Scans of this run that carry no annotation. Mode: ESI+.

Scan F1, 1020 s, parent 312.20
220.121   7
235.243   7
266.279   32
267.130   38
270.273   7
271.104   5
276.207   14
284.001   10
294.131   100
295.000   18

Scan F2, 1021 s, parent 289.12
190.979   6
215.174   8
229.207   11
243.131   21
245.158   8
247.181   9
253.145   10
261.119   12
270.177   21
271.063   100

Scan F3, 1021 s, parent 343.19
124.895   4
142.957   8
225.087   5
243.065   100
279.051   4
283.037   3
297.192   6
299.107   10
307.190   9
325.158   70

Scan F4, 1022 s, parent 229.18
151.096   3
158.906   3
170.094   6
173.042   4
175.036   26
183.115   5
187.020   3
193.064   100
201.023   9
211.063   83

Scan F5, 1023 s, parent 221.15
94.060   7
160.991   26
163.043   22
165.031   24
175.046   12
177.132   24
179.140   33
192.989   25
203.037   100
204.013   14

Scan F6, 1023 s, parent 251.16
151.013   8
174.984   8
190.977   19
201.108   15
205.081   18
207.082   8
209.023   6
215.211   8
222.980   8
233.105   100

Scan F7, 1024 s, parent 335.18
207.115   7
220.942   94
271.107   5
275.174   9
277.017   16
281.142   6
289.078   18
291.190   6
299.234   22
317.016   100

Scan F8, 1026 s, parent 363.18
235.091   11
299.162   9
301.233   5
303.146   7
309.150   4
317.080   16
327.142   16
344.176   10
345.080   100
346.062   6

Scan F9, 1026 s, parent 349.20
221.171   3
271.225   3
285.111   6
289.130   8
303.127   13
305.288   4
313.110   16
321.106   4
331.088   100
331.917   9

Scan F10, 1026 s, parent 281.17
153.883   4
221.084   7
223.115   3
235.030   17
237.031   5
239.021   9
245.107   15
253.053   9
263.011   100
264.162   4

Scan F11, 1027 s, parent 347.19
214.096   10
273.104   4
283.163   6
285.154   7
287.099   13
301.087   25
303.135   10
311.176   10
319.134   16
329.126   100

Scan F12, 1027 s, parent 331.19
203.152   3
231.064   4
267.107   9
271.157   5
285.226   18
287.170   4
289.112   5
295.180   18
303.245   7
313.104   100

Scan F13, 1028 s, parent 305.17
203.153   4
245.017   10
247.064   9
259.014   19
261.002   6
269.015   11
273.086   4
277.111   7
286.199   8
287.089   100

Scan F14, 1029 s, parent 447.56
293.253   9
383.169   7
384.117   4
385.306   6
387.179   6
401.125   16
402.112   6
411.137   29
429.106   100
430.089   22

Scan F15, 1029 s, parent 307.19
157.020   4
233.068   5
243.136   5
245.247   5
247.128   7
261.102   25
271.117   17
279.201   7
289.090   100
290.098   5

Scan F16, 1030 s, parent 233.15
158.924   8
163.045   9
173.018   32
175.158   24
177.061   16
187.084   30
189.042   14
190.984   50
205.110   29
215.043   100

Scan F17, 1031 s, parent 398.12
138.952   32
251.931   5
253.154   14
271.155   6
335.093   4
352.029   5
352.962   19
379.225   26
380.071   100
380.981   13

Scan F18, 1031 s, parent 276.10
189.988   67
192.021   7
230.274   28
231.166   8
232.294   7
234.133   7
248.085   34
257.087   12
258.126   100
258.982   6

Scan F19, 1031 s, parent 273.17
213.048   13
216.984   7
219.094   6
227.153   14
229.215   5
231.075   13
237.058   9
245.045   13
255.126   100
256.173   6

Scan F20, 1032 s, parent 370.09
139.013   51
307.192   13
323.236   17
324.240   18
325.148   28
326.239   14
334.181   17
351.160   64
352.219   100
352.937   50

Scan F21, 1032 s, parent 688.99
561.465   14
607.121   19
627.931   18
635.169   11
643.166   15
645.395   13
652.177   31
653.246   37
670.282   100
671.220   58

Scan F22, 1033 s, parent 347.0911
174.191   18
214.171   23
301.234   19
302.125   25
303.140   30
312.099   20
320.065   22
329.108   100
330.086   95
331.165   17

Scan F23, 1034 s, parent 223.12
150.943   5
162.999   100
165.024   5
170.956   2
172.088   12
177.075   32
181.013   3
195.002   3
205.044   69
207.009   2

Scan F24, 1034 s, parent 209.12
118.924   47
135.054   7
136.967   49
149.056   16
151.038   6
163.048   20
167.002   18
173.094   13
181.060   23
191.109   100

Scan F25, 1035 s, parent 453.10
389.246   1
407.047   45
408.075   11
409.208   1
416.343   1
417.116   2
425.127   3
434.055   2
435.109   100
436.048   25

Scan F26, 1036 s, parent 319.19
203.052   12
245.098   14
255.142   7
257.181   5
259.047   12
273.115   22
275.152   7
283.073   16
291.245   6
301.144   100

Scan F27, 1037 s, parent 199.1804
82.993   10
83.911   9
139.110   7
143.115   7
152.959   9
157.007   11
163.051   7
171.017   32
180.984   65
199.178   100

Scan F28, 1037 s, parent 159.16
56.977   3
101.997   100
103.047   28
115.981   6

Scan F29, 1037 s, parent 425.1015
363.192   9
379.092   40
380.221   21
381.187   15
389.221   7
392.189   9
397.170   100
398.074   35
406.221   9
407.068   28

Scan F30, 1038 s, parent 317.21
149.019   9
175.084   17
189.127   5
211.222   5
215.077   6
243.108   10
253.090   19
261.097   8
271.164   100
299.084   46

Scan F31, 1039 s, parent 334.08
269.219   15
272.115   13
287.119   21
288.194   16
297.135   18
298.140   12
305.191   13
306.286   12
315.133   100
316.192   69

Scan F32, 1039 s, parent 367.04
305.023   9
307.151   7
320.116   5
321.075   26
330.257   5
331.098   16
339.008   15
348.118   17
349.086   100
349.940   5

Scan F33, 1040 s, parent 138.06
81.051   2
82.031   2
96.001   100
96.895   29
108.996   5
109.949   12
111.067   6
120.003   16

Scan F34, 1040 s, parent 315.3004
158.107   100
159.142   86
174.988   3
257.299   4
270.157   7
271.148   7
273.266   2
288.260   3
298.092   28
299.066   10

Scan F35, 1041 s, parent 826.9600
764.180   22
765.367   28
769.299   19
782.258   26
783.209   24
790.013   28
800.658   21
808.303   57
808.960   100
809.543   19

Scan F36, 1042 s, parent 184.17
69.909   6
86.002   3
100.006   3
109.996   6
112.002   100
124.115   4
127.996   19
139.991   1
142.046   5
166.123   23

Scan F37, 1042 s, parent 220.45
161.068   16
174.103   17
176.103   33
177.047   24
178.043   29
178.959   22
192.055   21
193.145   16
202.092   100
203.084   55

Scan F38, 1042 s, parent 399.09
242.026   34
253.098   8
336.039   4
353.180   13
355.054   4
356.027   4
363.065   7
380.221   7
381.058   100
382.080   4

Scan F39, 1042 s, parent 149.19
78.964   4
93.006   20
106.964   57
107.994   10
114.116   3
121.010   100
128.047   3
130.932   63
134.050   11
139.995   14

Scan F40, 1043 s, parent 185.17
70.011   5
110.033   4
111.006   6
112.073   63
113.009   100
124.947   6
127.973   12
129.041   20
143.016   6
167.076   32

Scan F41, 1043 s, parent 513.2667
205.037   9
241.049   43
295.187   100
295.998   6
441.229   21
467.066   7
468.033   4
469.156   5
477.310   4
495.141   33

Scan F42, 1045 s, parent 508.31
462.281   2
463.177   5
464.164   2
465.080   6
472.082   6
473.165   100
480.179   2
490.143   28
491.002   41
499.288   3

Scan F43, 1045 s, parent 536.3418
273.140   29
274.190   5
401.308   7
473.276   100
474.178   68
490.995   6
500.928   6
501.673   6
519.127   32
520.143   7

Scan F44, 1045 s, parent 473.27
182.935   12
201.079   26
255.034   44
273.133   45
327.116   9
401.127   72
427.203   11
437.306   20
454.241   17
455.131   100

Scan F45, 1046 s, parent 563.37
331.252   11
389.250   9
447.432   13
470.976   8
505.268   24
526.946   14
527.454   8
545.162   100
545.764   13
546.265   20

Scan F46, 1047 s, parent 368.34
184.218   81
185.113   100
308.148   11
322.041   15
323.027   25
324.308   14
331.952   30
333.110   34
350.124   97
351.023   61

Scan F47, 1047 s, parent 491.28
321.317   4
359.116   4
429.478   5
437.103   6
444.929   5
447.121   6
455.214   23
462.996   6
473.039   100
474.043   12

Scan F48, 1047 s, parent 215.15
82.954   9
94.963   10
109.086   16
145.010   43
155.967   7
158.992   75
165.105   20
173.081   9
187.064   12
197.056   100

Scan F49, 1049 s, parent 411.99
287.147   56
304.143   99
351.025   74
366.067   26
367.054   100
368.990   50
384.943   57
393.159   95
394.093   52
394.957   45

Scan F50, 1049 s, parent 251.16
189.200   5
191.096   13
194.971   6
201.195   9
205.050   13
206.955   5
209.064   7
215.142   20
222.990   7
233.043   100

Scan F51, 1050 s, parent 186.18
70.054   10
112.003   75
113.035   93
113.981   64
125.903   16
128.988   19
130.034   22
144.035   17
166.002   9
168.074   100

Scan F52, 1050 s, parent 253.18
130.015   8
177.090   5
193.036   7
196.207   5
197.138   7
207.135   9
211.056   6
217.105   11
225.097   12
235.094   100

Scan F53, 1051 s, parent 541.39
233.055   12
291.076   16
349.137   11
477.141   9
495.286   8
497.372   12
505.235   27
522.923   100
523.517   15
524.159   14

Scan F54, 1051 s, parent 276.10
188.219   7
216.072   10
217.040   9
220.102   7
230.070   28
231.248   10
234.093   12
248.234   9
258.071   100
259.152   18

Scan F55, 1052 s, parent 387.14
193.148   5
237.097   47
278.913   24
313.218   6
323.101   26
341.126   42
343.223   7
351.229   12
368.228   5
369.169   100

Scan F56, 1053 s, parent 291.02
94.970   11
145.047   33
163.084   50
231.174   10
245.229   26
249.071   10
255.190   11
263.206   8
272.141   33
273.095   100

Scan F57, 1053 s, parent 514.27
241.070   19
242.178   6
295.168   42
296.217   13
441.258   100
442.194   64
469.346   5
478.009   5
496.175   16
497.101   6

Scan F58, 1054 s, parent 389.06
193.021   6
261.125   100
328.086   3
329.219   3
343.159   5
353.124   6
357.074   11
370.238   9
371.100   33
372.081   2

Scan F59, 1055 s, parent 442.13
378.435   5
379.030   24
395.249   6
396.124   12
396.974   100
398.164   6
405.263   10
423.283   45
424.262   29
425.227   12

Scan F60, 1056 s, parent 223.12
150.939   4
162.988   100
167.074   3
172.078   10
177.028   32
181.149   8
195.128   5
204.135   4
205.137   84
205.952   3

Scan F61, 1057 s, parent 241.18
135.054   3
163.143   7
171.147   2
181.161   4
195.241   7
197.168   3
199.078   5
205.076   11
213.193   8
223.077   100

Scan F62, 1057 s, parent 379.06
201.072   21
251.131   92
315.136   8
329.038   8
333.086   17
343.164   12
346.186   8
360.252   28
361.148   100
362.077   8

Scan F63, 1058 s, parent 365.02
125.038   26
202.124   8
220.093   17
248.223   8
306.863   24
319.093   14
322.924   17
329.022   18
346.115   27
347.083   100

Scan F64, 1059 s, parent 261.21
161.074   4
173.204   5
201.036   24
205.016   6
215.149   14
218.990   21
225.181   16
233.158   13
243.069   100
244.231   8

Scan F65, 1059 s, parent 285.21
197.051   5
225.110   9
226.070   4
227.135   6
239.186   12
241.186   4
243.138   10
249.181   14
257.068   8
267.134   100

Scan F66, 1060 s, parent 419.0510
243.189   5
291.075   100
355.110   11
372.099   6
373.118   16
375.182   10
382.131   4
383.331   12
400.031   24
401.211   83

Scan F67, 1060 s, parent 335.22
271.157   5
273.260   3
275.086   4
281.180   2
289.004   13
291.090   4
299.076   14
307.079   7
317.065   100
318.180   5

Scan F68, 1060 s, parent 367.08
249.103   3
295.215   8
307.114   4
313.171   5
320.050   4
321.226   10
331.114   32
339.258   4
348.081   17
349.027   100

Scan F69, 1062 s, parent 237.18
163.109   6
165.101   16
176.922   12
180.977   6
191.033   15
195.069   13
201.126   7
205.159   9
209.236   10
219.122   100

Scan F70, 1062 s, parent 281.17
193.149   4
221.085   9
224.960   3
235.064   14
236.116   3
239.215   6
245.088   12
253.168   5
263.134   100
263.810   4

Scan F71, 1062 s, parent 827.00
445.098   12
613.254   11
764.237   24
770.551   19
783.374   18
790.654   19
791.242   17
804.112   17
808.141   48
809.090   100

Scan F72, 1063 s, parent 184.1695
55.898   4
69.992   5
86.010   4
99.990   2
109.978   5
111.970   100
124.094   6
128.064   19
142.066   8
166.087   24

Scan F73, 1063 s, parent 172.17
59.902   3
74.006   2
115.978   38
130.033   100
154.144   2

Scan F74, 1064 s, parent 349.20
151.120   6
221.060   5
285.220   5
287.166   6
289.125   11
303.185   10
313.169   22
317.320   5
330.233   5
331.088   100

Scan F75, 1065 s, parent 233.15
109.061   27
159.088   13
171.194   15
173.045   20
175.109   16
177.047   14
187.053   37
191.042   59
205.083   19
215.110   100

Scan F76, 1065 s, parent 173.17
116.051   27
117.008   29
130.109   49
131.100   100
131.945   12
145.112   5
154.939   3

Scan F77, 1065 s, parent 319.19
203.207   5
227.209   4
255.093   7
259.160   9
261.114   5
273.157   14
277.011   4
283.146   14
291.191   8
301.101   100

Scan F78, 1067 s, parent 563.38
435.028   3
499.318   3
505.484   3
517.995   3
519.310   3
527.076   9
528.210   3
545.188   25
546.076   5
563.383   100

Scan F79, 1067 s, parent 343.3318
172.120   98
173.074   100
281.117   4
298.124   7
299.041   13
309.247   4
316.049   4
317.160   4
326.243   52
327.113   18

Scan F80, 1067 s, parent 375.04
247.106   55
311.296   7
313.133   6
329.264   26
330.073   9
331.206   10
339.200   14
347.140   10
356.082   29
357.101   100

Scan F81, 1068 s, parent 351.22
251.247   3
287.178   5
289.239   3
291.137   4
305.044   15
307.060   3
314.974   14
332.357   3
333.099   100
333.916   3

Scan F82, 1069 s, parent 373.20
293.367   8
311.110   9
313.263   11
327.092   24
329.256   11
337.114   17
345.121   13
354.123   9
355.159   100
356.137   13

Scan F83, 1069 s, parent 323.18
251.068   4
259.091   6
261.175   5
263.120   7
277.200   20
281.200   5
287.206   13
295.070   8
305.162   100
306.160   6

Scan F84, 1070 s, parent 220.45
161.099   19
173.970   14
175.112   26
178.043   38
179.058   23
191.974   19
192.962   25
202.066   100
203.008   51
205.113   12

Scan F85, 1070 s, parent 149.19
69.050   2
81.111   4
93.096   15
106.957   59
108.056   23
120.983   100
129.045   3
131.021   31
138.955   3

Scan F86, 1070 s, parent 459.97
305.213   13
331.209   11
332.166   11
413.173   10
414.112   14
423.207   21
424.087   12
441.098   100
442.269   48
458.449   14

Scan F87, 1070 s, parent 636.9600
315.238   16
519.309   12
577.185   14
592.123   13
593.246   49
596.427   15
600.408   17
601.195   55
618.225   67
619.209   100

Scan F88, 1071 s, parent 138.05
69.008   9
82.115   6
95.955   100
110.066   34
110.880   4
120.145   8
120.987   15

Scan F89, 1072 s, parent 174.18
59.990   3
116.002   18
117.056   40
118.043   28
130.117   59
131.066   100
132.133   66

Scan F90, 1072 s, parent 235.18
120.982   6
164.980   7
175.092   10
177.030   6
179.040   20
189.033   20
191.088   21
193.023   13
207.062   11
217.098   100

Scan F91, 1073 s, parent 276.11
174.105   8
202.158   28
220.089   18
230.094   24
232.078   12
232.914   15
234.237   12
248.227   11
258.131   100
259.075   16

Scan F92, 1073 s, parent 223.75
162.983   89
163.964   17
164.894   10
171.983   10
176.990   40
178.023   7
181.012   6
183.029   8
205.068   100
206.164   29

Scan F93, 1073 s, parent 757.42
537.597   19
686.438   14
695.163   17
699.083   13
721.276   16
722.142   18
725.099   14
738.966   100
739.710   19
749.251   15

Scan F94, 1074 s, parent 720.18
574.562   13
579.968   12
651.931   13
657.178   15
667.286   25
675.028   9
684.180   13
701.411   9
702.216   100
703.342   17

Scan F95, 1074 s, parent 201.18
83.041   5
95.018   8
108.944   8
145.048   8
155.137   5
159.125   10
165.031   46
169.152   6
173.045   20
183.100   100

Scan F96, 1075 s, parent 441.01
377.084   11
378.215   7
395.040   28
396.273   7
404.105   6
405.155   10
419.114   12
419.927   7
422.216   46
423.143   100

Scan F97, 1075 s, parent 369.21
172.100   13
292.955   3
303.255   2
307.126   3
309.104   5
323.141   11
325.265   3
327.111   2
333.122   16
351.105   100

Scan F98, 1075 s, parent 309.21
163.166   5
249.182   9
251.132   4
263.171   12
265.006   6
273.198   12
281.173   6
282.168   4
291.012   100
292.110   5

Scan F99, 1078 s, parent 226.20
82.985   3
83.968   3
100.004   100
100.993   49
143.016   6
144.095   4
183.931   2
190.214   1
207.979   6
209.089   2

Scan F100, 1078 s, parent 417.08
359.196   4
371.230   7
373.123   3
381.133   10
387.014   9
398.086   4
399.038   30
401.068   5
402.070   100
403.106   24

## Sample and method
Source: Ircinia campana
Acquired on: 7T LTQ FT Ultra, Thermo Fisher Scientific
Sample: method: reverse phase LC, positive ESI, FT-ICR; treatment: exhalent seawater; material: seawater dissolved organic matter extract; setting: near-shore hard bottom reef
Dataset: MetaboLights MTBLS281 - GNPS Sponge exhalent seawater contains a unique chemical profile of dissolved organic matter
